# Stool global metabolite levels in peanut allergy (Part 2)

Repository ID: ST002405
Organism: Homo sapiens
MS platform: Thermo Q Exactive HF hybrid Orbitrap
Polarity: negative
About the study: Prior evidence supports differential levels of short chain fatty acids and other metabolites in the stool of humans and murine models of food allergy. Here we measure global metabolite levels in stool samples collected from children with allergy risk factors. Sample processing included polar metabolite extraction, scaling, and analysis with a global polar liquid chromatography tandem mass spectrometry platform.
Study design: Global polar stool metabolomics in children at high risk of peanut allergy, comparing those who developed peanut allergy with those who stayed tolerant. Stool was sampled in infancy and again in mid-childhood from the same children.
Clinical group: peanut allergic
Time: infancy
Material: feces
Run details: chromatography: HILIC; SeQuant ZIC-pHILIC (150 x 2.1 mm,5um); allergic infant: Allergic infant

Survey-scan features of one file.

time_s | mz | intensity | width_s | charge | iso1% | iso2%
205 | 249.6121 | 1.2e5 | 13 | - | - | -
205 | 213.0554 | 1.0e5 | 14 | - | - | -
205 | 253.1368 | 1.0e5 | 9 | - | - | -
205 | 248.0805 | 9.7e4 | 10 | - | - | -
205 | 201.6013 | 8.9e4 | 7 | - | - | -
205 | 482.3201 | 8.4e4 | 15 | - | - | -
205 | 138.0554 | 8.1e4 | 7 | - | - | -
205 | 301.1564 | 7.2e4 | 14 | - | - | -
207 | 171.1021 | 2.3e5 | 15 | - | - | -
207 | 451.3432 | 1.9e5 | 11 | - | - | -
207 | 203.0017 | 1.7e5 | 7 | - | - | -
207 | 213.0865 | 1.6e5 | 21 | - | - | -
207 | 121.0288 | 1.1e5 | 13 | - | - | -
207 | 295.1727 | 1.1e5 | 11 | - | - | -
207 | 528.2645 | 1.1e5 | 11 | - | - | -
207 | 240.1095 | 8.6e4 | 23 | - | - | -
208 | 385.1325 | 3.0e5 | 9 | - | - | -
208 | 235.9741 | 2.2e5 | 9 | - | - | -
208 | 234.2650 | 1.8e5 | 13 | - | - | -
208 | 235.2465 | 1.6e5 | 9 | - | - | -
208 | 245.1390 | 1.4e5 | 7 | - | - | -
210 | 295.6087 | 3.1e5 | 8 | - | - | -
210 | 96.9581 | 2.9e5 | 9 | - | - | -
210 | 286.1152 | 2.3e5 | 8 | - | - | -
210 | 318.1393 | 2.1e5 | 9 | - | - | -
210 | 335.1595 | 1.4e5 | 9 | - | - | -
210 | 437.3270 | 9.0e4 | 21 | - | - | -
210 | 96.2212 | 8.6e4 | 8 | - | - | -
210 | 77.8842 | 8.2e4 | 15 | - | - | -
210 | 235.9058 | 7.9e4 | 11 | - | - | -
210 | 79.9554 | 7.8e4 | 9 | - | - | -
210 | 79.9544 | 7.1e4 | 13 | - | - | -
210 | 79.1303 | 6.6e4 | 13 | - | - | -
210 | 75.6837 | 6.3e4 | 15 | - | - | -
210 | 75.6828 | 6.1e4 | 15 | - | - | -
210 | 77.9070 | 6.0e4 | 15 | - | - | -
210 | 79.1398 | 5.8e4 | 13 | - | - | -
210 | 75.7583 | 5.0e4 | 17 | - | - | -
212 | 421.2598 | 3.0e5 | 12 | - | - | -
212 | 508.3279 | 2.9e5 | 10 | - | - | -
212 | 319.1478 | 2.9e5 | 13 | - | - | -
212 | 701.3684 | 2.9e5 | 8 | - | - | -
212 | 485.2213 | 2.7e5 | 8 | - | - | -
212 | 462.2871 | 2.7e5 | 6 | - | - | -
212 | 272.1355 | 2.7e5 | 20 | - | - | -
212 | 611.3446 | 2.3e5 | 6 | - | - | -
212 | 279.1254 | 1.4e5 | 11 | - | - | -
212 | 625.3594 | 1.4e5 | 10 | - | - | -
212 | 86.3592 | 1.4e5 | 6 | - | - | -
212 | 86.3625 | 1.3e5 | 15 | - | - | -
212 | 243.1347 | 1.2e5 | 13 | - | - | -
212 | 77.8277 | 1.2e5 | 10 | - | - | -
212 | 233.0572 | 1.1e5 | 13 | - | - | -
212 | 86.3639 | 1.1e5 | 23 | - | - | -
212 | 269.1511 | 1.1e5 | 15 | - | - | -
212 | 77.9434 | 1.0e5 | 17 | - | - | -
212 | 178.0869 | 1.0e5 | 10 | - | - | -
212 | 70.6965 | 1.0e5 | 18 | - | - | -
212 | 77.8957 | 1.0e5 | 12 | - | - | -
212 | 699.3526 | 1.0e5 | 8 | - | - | -
212 | 75.7624 | 9.0e4 | 13 | - | - | -
212 | 96.2252 | 8.8e4 | 17 | - | - | -
212 | 77.8390 | 8.7e4 | 11 | - | - | -
212 | 75.6490 | 8.4e4 | 13 | - | - | -
212 | 79.1010 | 6.7e4 | 13 | - | - | -
214 | 196.4046 | 2.7e5 | 8 | - | - | -
214 | 333.1778 | 2.4e5 | 6 | - | - | -
214 | 343.2122 | 2.4e5 | 13 | - | - | -
214 | 295.1111 | 2.4e5 | 10 | - | - | -
214 | 303.1705 | 2.4e5 | 6 | - | - | -
214 | 303.1531 | 2.3e5 | 11 | - | - | -
214 | 453.2855 | 2.2e5 | 6 | - | - | -
214 | 337.1588 | 2.0e5 | 11 | - | - | -
214 | 432.2425 | 1.0e5 | 9 | - | - | -
214 | 77.8617 | 9.5e4 | 15 | - | - | -
214 | 451.3065 | 8.4e4 | 20 | - | - | -
216 | 202.1281 | 2.5e5 | 9 | - | - | -
216 | 567.3173 | 2.3e5 | 11 | - | - | -
216 | 213.9633 | 2.0e5 | 8 | - | - | -
216 | 112.7231 | 2.0e5 | 9 | - | - | -
216 | 69.0048 | 2.0e5 | 11 | - | - | -
216 | 236.0925 | 1.9e5 | 8 | - | - | -
216 | 424.2786 | 1.9e5 | 14 | - | - | -
216 | 610.3595 | 1.8e5 | 11 | - | - | -
216 | 113.2470 | 1.8e5 | 11 | - | - | -
216 | 491.2627 | 1.8e5 | 6 | - | - | -
216 | 185.0832 | 1.4e5 | 9 | - | - | -
216 | 509.2699 | 9.0e4 | 7 | - | - | -
218 | 147.0440 | 3.1e5 | 7 | - | - | -
218 | 258.0439 | 2.8e5 | 17 | - | - | -
218 | 241.1191 | 1.8e5 | 31 | - | - | -
218 | 127.0756 | 1.4e5 | 12 | - | - | -
218 | 614.3644 | 1.3e5 | 9 | - | - | -
218 | 121.7936 | 1.2e5 | 9 | - | - | -
220 | 172.9491 | 2.5e5 | 12 | - | - | -
220 | 119.0491 | 2.0e5 | 12 | - | - | -
220 | 77.9474 | 6.9e4 | 10 | - | - | -
220 | 359.1276 | 4.1e4 | 8 | - | - | -
221 | 180.0662 | 2.3e5 | 15 | - | - | -
221 | 389.6528 | 1.7e5 | 17 | - | - | -
